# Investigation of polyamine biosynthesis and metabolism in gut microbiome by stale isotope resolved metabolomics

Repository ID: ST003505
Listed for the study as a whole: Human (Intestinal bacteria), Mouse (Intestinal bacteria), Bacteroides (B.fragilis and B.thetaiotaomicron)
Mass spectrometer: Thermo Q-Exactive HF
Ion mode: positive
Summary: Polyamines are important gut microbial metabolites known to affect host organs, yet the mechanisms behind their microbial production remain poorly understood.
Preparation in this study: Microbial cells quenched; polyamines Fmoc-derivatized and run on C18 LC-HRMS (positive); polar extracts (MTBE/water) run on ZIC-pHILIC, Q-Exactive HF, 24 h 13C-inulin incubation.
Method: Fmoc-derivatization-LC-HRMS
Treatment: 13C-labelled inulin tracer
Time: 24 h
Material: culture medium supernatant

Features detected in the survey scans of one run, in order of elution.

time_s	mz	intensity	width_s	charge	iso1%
949	130.1684	6.1e5	7	-	-
949	130.1197	1.4e6	2	-	-
950	361.3307	6.1e5	15	-	-
951	130.1982	1.4e6	3	-	-
952	130.1188	1.3e6	2	1	10
953	130.1988	1.2e6	4	-	-
955	130.2004	8.8e5	1	-	-
957	80.0501	1.4e6	6	-	-
957	131.1566	1.4e6	2	-	-
959	131.1561	1.7e6	10	-	-
959	130.1990	1.3e6	7	-	-
959	130.1183	1.2e6	1	-	-
960	130.1201	1.3e6	5	-	-
961	80.0500	1.4e6	10	-	-
966	114.0915	1.0e6	6	-	-
967	131.1560	1.9e6	7	-	-
968	101.0600	7.5e5	8	-	-
971	80.0500	1.4e6	5	-	-
973	107.0494	1.4e6	17	-	-
973	130.1206	8.5e5	1	-	-
974	101.0600	8.2e5	4	-	-
975	107.0494	1.7e6	2	-	-
975	131.1564	1.6e6	3	-	-
975	114.0915	1.2e6	9	-	-
976	130.1990	1.3e6	3	-	-
977	80.0500	1.7e6	5	-	-
977	369.3509	8.1e5	24	-	-
978	114.0915	1.4e6	1	-	-
979	99.5126	1.7e6	5	-	-
980	101.0600	1.3e6	7	-	-
981	131.1560	1.7e6	5	-	-
981	100.5103	1.1e6	2	-	-
982	114.0915	1.5e6	4	-	-
982	108.5177	1.1e6	3	-	-
982	130.1989	1.2e6	3	-	-
982	112.0181	7.1e5	2	-	-
983	107.0495	3.0e6	2	-	-
983	100.5103	2.4e6	4	-	-
983	115.9642	2.4e6	4	-	-
983	130.1195	1.3e6	4	-	-
983	130.1682	9.6e5	3	-	-
984	114.0915	1.7e6	3	-	-
985	80.0500	1.7e6	5	1	11
985	131.1561	1.6e6	5	-	-
985	104.0497	6.8e5	4	-	-
986	111.0204	2.8e6	4	-	-
986	108.5177	3.0e6	2	-	-
986	99.0808	2.9e6	1	-	-
986	80.0500	1.8e6	1	-	-
986	109.5155	1.2e6	3	-	-
986	100.0760	6.3e5	119	-	-
987	112.0181	2.3e6	2	-	-
987	111.5221	6.1e5	9	-	-
988	114.0915	1.9e6	3	-	-
988	109.5154	1.8e6	2	-	-
988	80.0500	1.9e6	2	-	-
988	184.0014	7.5e5	11	-	-
988	167.9863	6.1e5	11	-	-
988	89.0602	1.4e6	8	-	-
989	81.0704	1.1e6	7	-	-
989	90.5070	5.5e5	2	-	-
990	80.0501	1.9e6	2	-	-
990	118.0863	9.0e5	34	-	-
990	140.9752	5.7e5	11	-	-
991	141.9833	1.6e6	6	-	-
991	254.9680	7.8e5	16	-	-
991	98.9617	1.6e6	5	-	-
991	118.9674	8.9e5	12	-	-
991	101.0119	6.4e5	8	-	-
991	165.9908	1.6e6	9	-	-
991	88.0047	1.3e6	9	-	-
991	156.9905	7.0e5	12	-	-
991	119.9571	6.8e5	10	-	-
992	109.5155	2.6e6	5	-	-
992	138.9798	1.5e6	12	-	-
992	184.9854	1.2e6	10	-	-
992	111.5193	1.1e6	4	-	-
992	100.9571	6.5e5	5	-	-
992	116.9720	2.1e6	4	-	-
992	80.0500	1.8e6	3	-	-
992	133.9746	1.0e6	11	-	-
992	81.0704	1.4e6	4	-	-
992	229.9567	6.0e5	11	-	-
992	161.9695	5.3e5	10	-	-
992	114.9565	5.3e5	11	-	-
993	101.5090	1.2e6	13	-	-
993	247.1662	9.3e5	73	-	-
993	90.5072	7.7e5	3	-	-
993	94.0455	5.5e5	3	-	-
993	143.9588	1.1e6	12	-	-
993	270.9830	5.1e5	14	-	-
993	98.5124	9.5e5	4	-	-
993	78.9993	5.4e5	3	-	-
994	97.0099	9.2e5	11	-	-
994	88.5036	5.5e5	8	-	-
994	114.0915	2.7e6	8	-	-
994	130.1185	1.1e6	2	1	11
994	89.0024	6.6e5	9	-	-
994	100.9571	6.6e5	5	-	-
994	89.0602	1.8e6	7	-	-
994	116.9621	1.7e6	11	-	-
995	136.0214	1.6e6	15	-	-
995	109.5155	2.1e6	3	-	-
995	98.0139	1.9e6	8	-	-
995	82.5376	1.2e6	9	-	-
995	90.5072	5.0e5	2	-	-
996	98.5124	1.0e6	2	-	-
996	252.9725	1.8e6	15	-	-
996	112.9670	1.3e6	13	-	-
998	111.0204	3.0e6	3	-	-
998	114.0915	2.7e6	5	-	-
998	125.9863	8.3e5	11	-	-
998	79.0185	5.0e5	8	-	-
998	90.5263	1.4e6	2	-	-
998	99.5315	1.2e6	5	-	-
998	108.5178	3.0e6	4	1	14
999	130.1990	1.0e6	3	-	-
999	140.9617	5.1e5	8	-	-
999	88.1126	2.7e6	5	-	-
999	84.9602	6.5e5	13	-	-
1000	89.0602	2.1e6	6	-	-
1000	116.0528	1.6e6	14	-	-
1000	130.1999	9.1e5	1	-	-
1000	95.0859	5.1e5	16	-	-
1000	130.1545	2.6e6	6	-	-
1001	136.0214	1.8e6	7	-	-
1001	88.1126	2.6e6	1	-	-
1001	211.9839	9.1e5	19	-	-
1002	81.0704	1.9e6	9	-	-
1002	88.1126	2.6e6	4	-	-
1002	234.9999	6.2e5	14	-	-
1003	108.5178	1.5e6	7	-	-
1003	91.0394	1.4e6	21	-	-
1003	224.1278	1.1e6	46	-	-
1003	100.0841	5.3e5	128	-	-
1004	116.0528	1.8e6	5	-	-
1004	140.9510	1.0e6	33	-	-
1004	143.0394	1.2e6	4	-	-
1005	280.1621	6.7e5	212	-	-
1005	79.0548	1.6e6	21	-	-
1006	149.9773	6.5e5	157	-	-
1006	275.2578	5.7e5	212	-	-
1006	88.1126	2.6e6	3	-	-
1006	104.0498	2.3e6	7	-	-
1006	370.1281	1.8e6	3	1	22
1006	115.0391	8.0e5	5	-	-
1007	89.0602	2.4e6	3	-	-
1007	81.0705	1.9e6	6	-	-
1007	205.0857	1.7e6	215	-	-
1007	153.1272	2.7e6	21	-	-
1007	143.0395	2.0e6	4	1	5
1008	114.0916	2.7e6	8	1	9
1008	80.0501	1.3e6	3	-	-
1008	130.1994	1.0e6	2	1	10
1008	120.0238	1.8e6	2	-	-
1009	131.1561	1.3e6	12	-	-
1009	130.1186	9.4e5	2	-	-
1009	118.0864	8.3e5	35	-	-
1009	130.1977	8.0e5	2	1	13
1009	116.0528	1.8e6	2	-	-
1009	109.1014	5.0e5	21	-	-
1010	130.1642	2.2e6	15	-	-
1010	130.1636	2.1e6	8	-	-
1010	120.0237	2.1e6	3	-	-
1010	149.0448	6.6e5	39	-	-
1011	102.0133	1.2e6	10	-	-
1011	295.2872	7.9e5	8	-	-
1012	130.1198	9.4e5	2	-	-
1012	179.0854	2.3e6	1	1	13
1012	104.0498	2.0e6	1	-	-
1012	91.0394	1.6e6	3	-	-
1012	370.1281	1.6e6	1	-	-
1012	355.1284	1.2e6	2	-	-
1012	115.0391	7.2e5	2	-	-
1012	120.0237	2.3e6	2	-	-
1012	99.5126	1.5e6	8	-	-
1013	391.2837	1.3e6	212	-	-
1013	150.0266	1.0e6	100	-	-
1013	130.1990	9.1e5	3	-	-
1013	104.0498	2.3e6	2	-	-
1013	118.0653	9.9e5	22	-	-
1014	116.0528	1.7e6	3	-	-
1014	131.1646	9.1e5	2	-	-
1014	88.1126	2.3e6	2	-	-
1014	79.0548	1.6e6	4	-	-
1014	81.0705	2.2e6	10	-	-
1014	101.0964	1.3e6	27	-	-
1014	80.0501	1.2e6	1	-	-
1014	130.1187	8.4e5	2	-	-
1015	136.0214	1.7e6	3	-	-
1015	87.0809	8.3e5	34	1	5
1016	80.0501	1.1e6	2	-	-
1016	130.1982	9.4e5	2	-	-
1016	114.0915	2.7e6	4	-	-
1016	120.0237	2.5e6	3	-	-
1017	116.0528	1.7e6	5	-	-
1017	89.0602	2.5e6	10	-	-
1017	91.0394	1.5e6	6	1	4
1018	120.0237	3.0e6	1	-	-
1018	139.1116	1.5e6	56	-	-
1018	373.3032	1.1e6	9	1	19
1019	104.0498	1.6e6	2	-	-
1019	148.0184	6.4e5	52	-	-
1019	136.0214	1.9e6	3	-	-
1019	80.0501	1.2e6	8	-	-
1020	120.0237	2.6e6	2	-	-
1020	143.0395	2.5e6	9	-	-
1020	81.0704	2.1e6	4	-	-
1020	130.1201	8.9e5	3	-	-
1021	91.0394	1.5e6	4	-	-
1021	130.1985	7.4e5	2	-	-
1021	87.0446	5.8e5	69	-	-
1022	102.0916	8.0e5	60	-	-
1022	102.0133	1.5e6	16	-	-
1022	171.1490	3.0e6	186	-	-
1022	120.0237	2.8e6	8	1	9
1023	136.0214	1.7e6	3	-	-
1023	130.1187	7.6e5	2	1	11
1023	104.0497	2.9e6	1	-	-
1023	137.1322	7.9e5	46	-	-
1023	89.0602	2.4e6	5	-	-
1023	130.0082	2.2e6	22	-	-
1024	81.0704	2.1e6	3	-	-
1024	130.1641	1.8e6	32	-	-
1025	143.0394	2.0e6	2	-	-
1025	115.1119	1.0e6	9	-	-
1025	131.1567	7.7e5	2	-	-
1025	99.5126	7.4e5	3	-	-
1025	95.0859	5.9e5	39	-	-
1025	88.1126	1.9e6	2	-	-
1026	89.0602	2.4e6	2	-	-
1026	116.0528	1.7e6	3	-	-
1026	91.0394	1.7e6	4	-	-
1026	101.0964	1.4e6	6	-	-
1026	130.1194	7.4e5	4	-	-
1026	136.0214	1.7e6	5	-	-
1027	104.0498	1.5e6	1	-	-
1027	161.0500	7.7e5	32	-	-
1027	176.0133	7.6e5	192	-	-
1027	143.0394	2.3e6	4	-	-
1027	98.5124	1.4e6	6	-	-
1027	89.0602	2.2e6	1	-	-
1027	88.1126	1.8e6	6	-	-
1028	91.0394	1.5e6	2	-	-
1028	106.9922	1.1e6	20	-	-
1028	116.0528	1.6e6	2	-	-
1029	89.0602	2.3e6	2	-	-
1029	104.0498	3.0e6	5	-	-
1030	183.0803	5.3e5	208	-	-
1030	120.0237	2.6e6	4	1	8
1030	130.1548	2.0e6	5	-	-
1030	113.9638	1.6e6	10	-	-
1031	143.0394	2.0e6	2	-	-
1031	91.0394	1.4e6	1	-	-
1031	102.0133	1.3e6	8	-	-
1031	120.0237	2.4e6	3	-	-
1031	136.0214	1.9e6	3	-	-
1031	130.9662	5.9e5	8	-	-
1032	81.0704	2.1e6	8	-	-
1032	130.0081	1.9e6	3	-	-
1032	106.9922	1.1e6	6	-	-
1032	88.1126	1.5e6	2	-	-
1033	98.5124	2.1e6	3	-	-
1033	89.0602	2.5e6	5	-	-
1033	130.1652	1.2e6	2	-	-
1033	149.0448	6.0e5	3	-	-
1033	81.0705	2.0e6	6	-	-
1033	87.0809	6.8e5	13	-	-
1034	116.0528	1.7e6	4	-	-
1034	91.0394	1.5e6	3	-	-
1034	130.1547	1.3e6	11	-	-
1034	130.1991	5.2e5	4	-	-
1034	136.0214	1.8e6	4	-	-
1035	116.0528	1.6e6	3	-	-
1035	130.1669	5.4e5	13	-	-
1035	114.0917	2.6e6	2	-	-
1035	120.0237	2.1e6	3	-	-
1036	88.1126	1.4e6	2	-	-
1036	130.1540	1.4e6	10	-	-
1036	102.1280	2.8e6	9	-	-
1036	130.0081	1.6e6	3	-	-
1036	91.0394	1.5e6	2	-	-
1036	130.9662	8.5e5	4	-	-
1036	137.0596	5.6e5	73	-	-
1036	141.9585	1.3e6	5	-	-
1037	120.0237	2.0e6	3	-	-
1037	79.0548	1.7e6	2	-	-
1037	88.1126	1.4e6	5	-	-
1037	130.1990	5.1e5	3	-	-
1037	89.0602	2.5e6	5	-	-
1037	106.9922	1.1e6	5	-	-
1038	113.0963	5.9e5	74	1	7
1038	116.0528	1.6e6	2	-	-
1038	131.1567	5.1e5	1	-	-
1039	79.0548	1.7e6	2	-	-
1039	115.1119	1.0e6	12	-	-
1039	136.0214	1.6e6	4	-	-
1039	141.9585	1.4e6	3	-	-
1040	120.0237	2.0e6	11	1	9
1040	102.0133	1.1e6	16	-	-
1040	130.1990	5.1e5	4	-	-
1040	80.0500	1.1e6	3	-	-
1040	130.9662	1.1e6	3	-	-
1040	143.1429	8.9e5	132	-	-
1041	130.1198	5.0e5	4	-	-
1042	79.0548	1.7e6	4	-	-
1042	136.0214	1.7e6	4	-	-
1042	80.0500	1.1e6	4	1	9
1042	89.0602	2.4e6	3	-	-
1042	141.9584	2.0e6	4	1	3
1042	116.0528	1.7e6	7	-	-
1042	106.9922	1.0e6	3	-	-
1042	130.1548	1.4e6	2	-	-
1043	87.0809	7.2e5	18	-	-
1043	130.9662	1.5e6	3	-	-
1044	148.9768	6.3e5	4	-	-
1044	79.0548	1.6e6	3	-	-
1044	131.1567	5.0e5	2	1	15
1045	102.1280	2.3e6	2	-	-
1046	149.0448	6.0e5	11	-	-
1046	80.0501	9.6e5	4	-	-
1046	89.0602	2.3e6	2	-	-
1046	141.9585	2.2e6	4	-	-
1046	116.0528	1.6e6	1	-	-
1046	136.0214	1.6e6	3	-	-
1047	128.9511	2.5e6	2	-	-
1047	148.9768	6.1e5	2	-	-
1047	81.0705	2.2e6	2	-	-
1047	106.9922	9.3e5	2	-	-
1048	149.0448	6.9e5	3	-	-
1048	91.0394	1.7e6	3	-	-
1048	102.1280	2.1e6	3	-	-
1048	130.9663	1.6e6	6	-	-
1048	116.0528	1.6e6	2	1	2
1048	110.0202	5.2e5	5	-	-
1049	128.9509	2.8e6	3	-	-
1049	130.1541	1.2e6	8	-	-
1049	136.0214	1.7e6	3	-	-
1049	115.1119	1.0e6	5	-	-
1049	80.0501	1.0e6	4	-	-
1049	102.0917	6.9e5	9	-	-
1050	149.0448	6.4e5	3	-	-
1050	120.0237	1.6e6	7	-	-
1050	88.1126	1.1e6	7	-	-
1050	148.9769	7.1e5	4	-	-
1051	130.1544	1.0e6	2	-	-
1051	95.0859	5.3e5	11	-	-
1052	141.9585	2.7e6	7	-	-
1052	81.0705	2.0e6	3	-	-
1052	130.0081	1.3e6	1	-	-
1052	130.1540	9.8e5	7	-	-
1052	135.1166	1.1e6	66	-	-
1053	102.1280	1.9e6	10	-	-
1053	101.0964	1.5e6	12	-	-
1053	250.9722	8.5e5	50	-	-
1053	83.0861	7.0e5	60	-	-
1053	97.1015	6.1e5	48	-	-
1054	108.0527	1.0e6	65	-	-
1054	149.0448	6.1e5	3	-	-
1054	114.0915	2.5e6	14	-	-
1054	130.0081	1.4e6	2	-	-
1054	148.9769	8.3e5	5	-	-
1055	136.0215	1.7e6	3	-	-
1055	91.0394	1.7e6	9	1	6
1055	214.0893	1.1e6	213	-	-
1055	116.0528	1.7e6	7	-	-
1055	121.1013	7.7e5	30	-	-
1056	159.9690	1.4e6	46	-	-
1056	95.0859	5.7e5	8	-	-
1057	81.0705	1.9e6	3	-	-
1058	130.9663	2.1e6	9	1	3
1058	120.0237	1.9e6	4	1	11
1058	148.9769	9.0e5	4	-	-
1058	130.1542	1.0e6	9	-	-
1058	87.0045	6.5e5	13	-	-
1059	120.0237	1.6e6	1	-	-
1059	91.0394	1.7e6	3	-	-
1059	129.1275	8.3e5	62	1	10
1059	149.0448	6.8e5	7	-	-
1060	89.0603	2.2e6	2	-	-
1060	135.1167	1.0e6	5	-	-
1060	81.0705	2.1e6	3	-	-
1060	131.9741	1.1e6	49	-	-
1061	101.0964	1.5e6	10	-	-
1061	130.0081	1.4e6	14	-	-
1061	120.0237	1.6e6	2	-	-
1061	80.0501	9.3e5	4	-	-
1062	136.0214	1.7e6	14	-	-
1062	130.1540	8.7e5	4	-	-
1062	111.9686	5.5e5	43	-	-
1062	99.0141	5.0e5	40	-	-
1063	137.1323	8.6e5	29	-	-
1063	102.1280	1.6e6	1	-	-
1063	130.1544	8.6e5	7	-	-
1064	102.1280	1.7e6	2	-	-
1064	149.0448	6.4e5	7	-	-
1065	120.0237	1.6e6	7	-	-
1065	80.0501	9.3e5	3	-	-
1065	176.9717	6.3e5	94	-	-
1065	87.0045	6.3e5	16	-	-
